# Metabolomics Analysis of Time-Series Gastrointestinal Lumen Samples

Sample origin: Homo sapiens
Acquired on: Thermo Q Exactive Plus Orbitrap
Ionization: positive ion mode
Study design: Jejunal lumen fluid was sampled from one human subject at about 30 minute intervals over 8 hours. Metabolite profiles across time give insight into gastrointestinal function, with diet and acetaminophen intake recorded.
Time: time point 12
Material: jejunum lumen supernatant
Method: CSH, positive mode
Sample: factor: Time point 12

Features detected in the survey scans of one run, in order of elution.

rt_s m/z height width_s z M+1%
302 782.1897 1.1e6 2 - -
302 1171.3326 1.0e6 3 - -
302 820.5274 6.4e5 6 - -
302 1561.6125 4.2e5 3 - -
302 173.7901 3.0e5 2 - -
302 827.6133 3.0e5 2 - -
302 201.1400 1.2e5 5 - -
302 782.1518 7.6e5 2 - -
302 304.1775 6.5e5 4 - -
303 782.9676 9.1e5 4 2 75
303 125.0002 6.1e5 3 - -
303 1586.6207 5.6e5 3 1 114
303 776.5634 5.1e5 3 - -
303 1575.1213 4.9e5 3 - -
303 788.6505 4.5e5 3 - -
303 1229.3291 3.6e5 4 2 159
303 173.9016 1.8e5 3 - -
303 777.5556 1.4e5 4 - -
303 1590.1508 7.4e5 3 1 79
303 705.5928 6.8e5 4 - -
303 1173.3477 4.7e5 4 - -
303 214.0747 4.3e5 3 - -
303 797.5925 3.3e5 5 - -
303 1230.3327 3.0e5 4 - -
303 201.1354 1.7e5 5 - -
304 873.5458 1.0e6 6 - -
304 1183.8409 8.2e5 3 2 129
304 418.3693 5.9e5 3 - -
304 796.5870 3.9e5 4 - -
304 804.6000 1.6e5 4 - -
304 135.1020 7.9e5 8 - -
304 817.5604 5.8e5 2 2 101
304 1208.8461 4.1e5 2 - -
304 214.0349 7.4e5 14 - -
305 1562.1160 8.6e5 5 1 106
305 806.0598 7.0e5 4 1 31
305 202.1434 4.9e5 3 - -
305 202.1491 3.4e5 2 - -
305 202.3944 3.2e5 3 - -
305 1171.8377 9.9e5 1 2 82
305 1543.1433 3.7e5 3 - -
306 1568.1580 6.4e5 2 - -
306 1490.1225 4.4e5 2 - -
306 1538.6202 9.6e5 4 1 93
307 721.5594 8.5e5 5 - -
307 1527.6243 8.4e5 2 2 93
307 168.6797 4.5e5 3 - -
307 231.1104 2.7e5 4 - -
307 845.6773 2.6e5 2 - -
308 179.3997 8.6e5 3 - -
308 179.6461 4.8e5 3 - -
308 168.5720 3.5e5 3 - -
308 158.0238 3.1e5 6 - -
308 190.3921 3.0e5 3 - -
308 752.8358 1.0e6 3 - -
308 764.3750 8.8e5 4 - -
308 179.6502 3.2e5 3 - -
309 1498.1385 3.1e5 3 - -
310 771.0665 4.7e5 5 - -
310 623.3894 5.1e5 2 - -
310 820.5889 9.4e5 4 - -
310 760.0637 7.0e5 4 - -
310 1566.1433 6.5e5 3 - -
310 1138.8469 6.0e5 2 2 158
311 1172.3460 5.9e5 2 2 169
312 196.1491 1.1e6 4 - -
312 1568.1675 1.0e6 3 1 92
312 783.0720 9.9e5 3 - -
312 1564.1349 9.4e5 3 1 124
312 196.3942 8.9e5 3 - -
312 1185.3518 5.7e5 2 2 141
312 834.6042 5.5e5 8 - -
312 196.3999 5.3e5 4 - -
312 1206.8438 4.8e5 2 - -
312 795.0673 4.3e5 2 2 116
312 1198.8615 3.8e5 2 - -
312 413.3792 3.7e5 3 - -
312 821.5914 3.6e5 3 - -
312 784.9797 3.0e5 3 - -
312 805.5603 3.0e5 5 - -
312 1567.1469 2.7e5 1 - -
312 802.6097 2.6e5 2 - -
312 224.2016 2.4e5 6 - -
312 784.1786 3.9e5 3 - -
312 773.0726 3.6e5 2 2 104
312 742.5386 2.9e5 1 - -
312 151.0970 2.8e5 6 - -
312 793.5974 2.0e5 5 - -
312 828.0574 1.6e5 3 2 79
313 214.1006 9.8e5 17 - -
313 226.2176 2.9e5 5 - -
313 916.5316 2.4e5 4 - -
313 804.5552 2.8e5 6 - -
314 792.5926 3.2e5 5 - -
314 624.4194 1.8e5 4 - -
314 850.5492 1.7e5 4 - -
314 180.1601 1.7e5 3 - -
314 708.5145 3.6e5 4 - -
314 195.1582 3.4e5 22 - -
314 214.0715 2.9e5 4 - -
314 288.9231 1.6e5 4 - -
314 341.3178 1.4e5 4 - -
315 214.1060 4.4e5 9 - -
315 652.4514 3.9e5 3 1 39
315 898.5583 2.1e5 2 - -
315 435.3234 2.1e5 3 - -
315 687.5616 1.9e5 4 - -
315 830.5710 8.5e5 6 1 57
315 214.0328 7.5e5 14 - -
315 694.4988 4.0e5 4 - -
315 586.4404 3.9e5 3 1 33
315 607.3931 3.2e5 4 1 34
315 695.5023 3.0e5 2 - -
315 709.5182 2.7e5 3 - -
315 673.5461 2.3e5 3 1 54
315 631.4988 1.9e5 2 - -
315 429.2419 1.6e5 2 - -
315 214.1164 1.6e5 3 - -
315 297.2631 1.5e5 8 - -
315 509.5061 1.5e5 3 - -
315 827.5569 1.3e5 3 - -
316 242.1218 2.1e5 18 - -
316 225.1970 1.4e5 5 - -
316 320.2574 1.3e5 3 - -
316 818.5709 5.0e5 4 - -
316 822.6039 1.7e5 3 - -
316 197.1682 1.3e5 7 - -
317 835.6072 2.6e5 8 1 31
317 842.6417 2.6e5 8 1 54
317 1180.3571 2.2e5 3 - -
317 465.3784 1.6e5 5 - -
317 766.5775 6.1e5 4 1 53
317 808.0749 4.8e5 4 - -
317 818.6091 1.6e5 4 - -
318 795.5773 1.1e6 7 2 88
318 787.5622 4.1e5 4 2 132
318 876.5653 3.5e5 9 - -
318 195.1234 3.2e5 6 - -
318 840.5640 2.6e5 4 1 72
318 1530.1522 2.5e5 3 1 95
318 1590.6515 2.4e5 3 - -
318 776.5720 2.2e5 4 2 128
318 1187.3672 1.9e5 4 2 133
318 891.5475 1.9e5 7 - -
318 201.6391 1.8e5 4 - -
318 1227.8408 1.8e5 3 - -
318 186.6400 1.5e5 4 - -
318 196.3942 8.6e5 4 - -
318 1198.3625 7.6e5 4 2 118
318 196.4000 5.7e5 4 - -
318 837.5507 2.5e5 7 - -
318 797.0838 2.5e5 3 - -
318 1179.3531 2.2e5 3 2 170
318 872.0496 1.9e5 4 - -
318 1232.3535 1.8e5 4 2 170
319 1590.1513 1.0e6 4 1 101
319 1199.8673 3.6e5 4 - -
319 875.0600 2.2e5 5 - -
319 1188.3733 2.2e5 2 - -
319 908.5512 2.1e5 4 2 85
319 1553.1358 2.0e5 3 - -
319 172.2066 1.9e5 3 - -
319 1199.3654 8.0e5 4 1 25
319 822.5443 6.9e5 6 - -
319 430.3822 5.5e5 4 - -
319 864.5298 4.8e5 8 1 62
319 749.5817 4.8e5 5 - -
319 828.6265 3.8e5 6 1 64
319 942.5463 3.5e5 5 1 70
319 836.5445 3.8e5 6 - -
319 431.3874 3.3e5 3 - -
319 841.0659 2.5e5 4 2 78
319 283.2756 2.1e5 15 - -
320 445.3696 2.8e5 3 - -
320 196.1808 1.8e5 10 - -
320 1010.5349 1.6e5 4 - -
320 297.2915 1.5e5 8 - -
320 158.1910 1.4e5 5 - -
320 214.0299 4.2e5 4 - -
320 820.0810 2.1e5 3 2 85
321 819.5760 4.3e5 5 1 40
321 135.1021 6.8e5 22 - -
321 862.5588 3.9e5 10 1 50
321 800.5702 3.1e5 3 2 80
321 214.0713 2.1e5 4 - -
322 792.5935 2.4e5 4 1 42
322 214.0364 4.5e5 10 - -
322 900.5743 2.8e5 5 1 85
322 213.2285 1.7e5 5 - -
323 139.1235 6.7e5 26 - -
323 178.1234 1.4e5 3 - -
323 822.6040 1.4e5 7 - -
324 356.9109 1.9e5 8 - -
324 294.9402 1.4e5 10 - -
324 420.8867 1.4e5 9 - -
324 214.1465 6.5e5 8 - -
324 435.3234 5.8e5 11 - -
324 214.0304 5.2e5 3 - -
324 429.2418 4.3e5 5 1 23
324 274.2753 3.3e5 23 - -
324 188.0549 2.9e5 16 - -
324 200.0746 2.5e5 22 - -
324 220.9353 1.8e5 10 - -
324 214.9579 1.7e5 6 - -
324 790.5757 1.6e5 4 - -
324 214.1130 1.6e5 7 - -
324 210.0592 1.4e5 7 - -
324 769.5969 5.8e5 5 1 27
324 258.0987 1.9e5 12 - -
324 167.1550 1.5e5 8 - -
324 396.4218 1.3e5 3 - -
325 430.9154 2.9e5 10 - -
325 318.2419 1.4e5 7 - -
325 259.1485 5.3e5 22 - -
325 300.1459 3.7e5 22 1 11
325 362.9278 3.2e5 10 - -
325 216.9236 2.5e5 10 - -
326 742.5775 4.8e5 4 1 46
326 393.2919 4.1e5 18 - -
326 887.5659 3.1e5 4 1 44
326 350.2556 2.0e5 15 - -
326 718.5967 2.0e5 5 - -
326 436.3287 2.0e5 12 - -
326 656.5280 1.8e5 3 - -
326 540.8920 1.2e5 6 - -
326 196.1623 1.2e5 11 - -
327 865.5838 6.5e5 4 1 42
327 142.0044 4.1e5 19 - -
327 795.6131 3.9e5 4 - -
327 288.9233 3.3e5 11 - -
327 338.3431 3.0e5 16 - -
327 909.5471 1.3e5 3 - -
327 218.9207 1.2e5 4 - -
327 193.1435 2.2e5 4 - -
328 698.5749 5.2e5 3 1 56
328 416.3178 3.8e5 3 - -
328 153.1392 1.4e5 8 - -
328 298.2754 1.4e5 9 - -
328 676.5543 1.4e5 2 - -
328 226.9523 9.9e5 11 - -
328 794.6095 8.2e5 4 - -
328 125.1078 4.0e5 18 - -
328 731.6089 3.5e5 3 1 43
328 449.3392 3.0e5 9 - -
328 282.2804 2.9e5 11 - -
328 860.6653 2.9e5 2 1 51
328 320.2575 2.2e5 12 - -
328 352.8991 1.6e5 7 - -
328 158.9647 1.6e5 8 - -
328 336.2523 1.6e5 6 - -
328 138.1282 1.3e5 3 - -
328 930.5458 1.2e5 2 - -
329 924.5746 1.7e5 3 - -
329 214.0301 4.5e5 4 - -
329 472.9039 1.5e5 3 - -
330 196.1599 1.7e5 11 - -
330 198.1776 3.1e5 11 - -
330 214.1096 2.7e5 10 - -
330 151.0971 1.9e5 14 - -
330 422.3283 1.7e5 10 - -
330 158.0352 1.2e5 9 - -
331 540.5373 1.0e6 8 1 35
331 856.5868 8.7e5 4 1 51
331 464.3753 7.3e5 15 1 28
331 194.1182 3.2e5 25 - -
331 228.1058 3.0e5 13 - -
331 341.3178 2.4e5 11 - -
331 824.5426 2.0e5 3 1 55
331 196.1816 1.8e5 2 - -
331 159.0273 1.5e5 12 - -
331 366.3748 1.3e5 3 - -
331 214.1130 1.2e5 3 - -
331 445.3694 1.2e5 4 - -
331 795.5157 8.7e5 4 1 45
331 863.5042 2.6e5 3 1 44
331 241.1745 2.2e5 13 - -
331 820.5865 2.0e5 5 - -
331 931.4908 1.6e5 2 - -
331 359.3284 1.3e5 4 - -
332 294.2441 1.6e5 4 - -
332 450.3597 1.5e5 3 1 40
332 144.1752 1.5e5 5 - -
332 416.3751 1.2e5 3 - -
332 744.5934 7.2e5 5 1 46
332 296.2597 5.5e5 17 1 31
332 280.2647 5.1e5 17 1 26
332 236.1687 3.5e5 4 - -
332 343.3333 3.1e5 12 - -
332 447.3488 3.1e5 22 - -
332 187.0582 1.9e5 15 - -
332 778.6106 1.9e5 2 - -
332 839.6607 1.4e5 3 - -
332 796.6107 1.1e6 3 1 43
332 852.6734 4.1e5 3 - -
332 183.6398 3.5e5 4 - -
332 1525.0793 2.3e5 2 - -
332 183.8907 1.8e5 3 - -
332 1486.1188 1.8e5 2 - -
332 301.1957 1.8e5 12 - -
333 142.9968 3.1e5 21 - -
333 279.1602 2.6e5 16 - -
333 371.3173 2.4e5 14 - -
333 315.2116 1.6e5 2 - -
333 304.1782 3.2e5 1 - -
333 632.5283 2.5e5 3 - -
333 759.0739 1.9e5 3 - -
334 1533.1135 1.1e6 2 1 61
334 1494.1519 8.3e5 2 1 92
334 804.6259 7.8e5 4 1 44
334 798.5419 4.6e5 4 - -
334 1555.0925 3.8e5 2 1 121
334 818.6415 3.6e5 2 - -
334 144.8815 3.3e5 3 - -
334 192.1398 3.2e5 6 - -
334 475.4163 3.2e5 3 - -
334 144.8849 2.6e5 3 - -
334 850.5582 9.6e5 3 - -
335 214.1453 6.4e5 8 - -
335 767.4244 4.0e5 4 - -
335 213.2286 1.8e5 3 - -
336 214.1495 6.9e5 8 - -
336 1152.8758 6.6e5 4 - -
336 847.6946 4.2e5 4 - -
336 779.5622 7.4e5 3 - -
336 169.0160 7.0e5 4 - -
336 1164.3685 4.6e5 5 - -
336 169.1278 3.3e5 4 - -
336 1153.3782 2.7e5 4 - -
336 169.0198 2.4e5 3 - -
336 190.8962 2.0e5 4 - -
336 190.6504 8.5e5 5 - -
336 125.0003 8.3e5 4 - -
336 168.9045 7.5e5 4 - -
336 1532.1635 3.1e5 4 - -
337 773.0836 8.8e5 6 - -
337 754.8308 8.2e5 6 - -
337 1531.6600 6.7e5 2 - -
337 762.2122 3.1e5 2 - -
337 782.6126 2.9e5 5 - -
337 1521.2603 2.2e5 3 - -
337 1196.3545 2.9e5 4 2 201
338 790.5623 5.8e5 7 - -
338 780.0621 4.6e5 4 - -
338 150.0274 1.7e5 4 - -
339 231.1240 1.9e5 3 - -
339 1546.1841 6.9e5 4 1 125
339 798.5429 4.3e5 5 1 62
339 1187.3689 3.7e5 3 - -
339 202.9035 1.6e5 4 - -
340 1197.3572 4.9e5 3 - -
340 791.5661 2.3e5 3 - -
340 807.5782 8.8e5 3 2 94
340 214.0339 7.2e5 23 - -
340 785.0885 5.6e5 4 - -
340 202.6473 4.6e5 4 - -
340 171.1498 4.0e5 27 - -
340 202.6531 2.8e5 4 - -
340 1568.1658 7.0e5 5 1 71
340 1188.3737 4.6e5 3 2 99
340 1592.1655 4.2e5 4 1 111
340 1175.3695 4.0e5 3 2 147
340 632.5285 3.1e5 3 - -
340 1200.8798 2.9e5 3 - -
340 918.5460 2.3e5 4 - -
340 202.8984 2.3e5 3 - -
340 561.5276 1.4e5 2 - -
341 840.5295 3.2e5 4 - -
341 900.5747 5.5e5 4 1 60
341 522.5998 1.8e5 4 - -
342 820.5859 5.4e5 3 2 91
342 563.4694 2.9e5 3 1 46
342 848.5588 1.6e5 2 - -
342 1618.1810 1.7e5 3 - -
342 858.6020 1.5e5 2 - -
343 538.5215 7.3e5 4 1 39
343 560.5039 5.4e5 3 1 37
343 520.5110 3.5e5 4 - -
343 608.5278 1.8e5 2 - -
343 214.0748 5.2e5 5 - -
343 226.9522 4.3e5 4 - -
344 341.3179 1.7e5 3 - -
344 288.9235 1.5e5 2 - -
344 142.0044 4.4e5 18 - -
344 770.5710 2.9e5 2 - -
344 213.2286 1.5e5 8 - -
344 910.5674 1.4e5 6 - -
344 186.2224 1.3e5 10 - -
345 844.6576 2.7e5 8 1 61
345 1546.1830 2.5e5 4 - -
345 831.6441 2.4e5 5 - -
345 945.0625 2.0e5 5 2 109
345 838.5639 1.6e5 5 - -
345 839.5698 1.9e5 4 - -
346 1235.3779 3.6e5 4 2 112
346 1594.6823 3.1e5 4 - -
346 1222.8701 1.7e5 4 - -
346 196.8981 1.0e6 5 - -
346 196.9039 6.7e5 4 - -
346 799.0989 3.8e5 3 - -
346 830.6407 3.7e5 7 - -
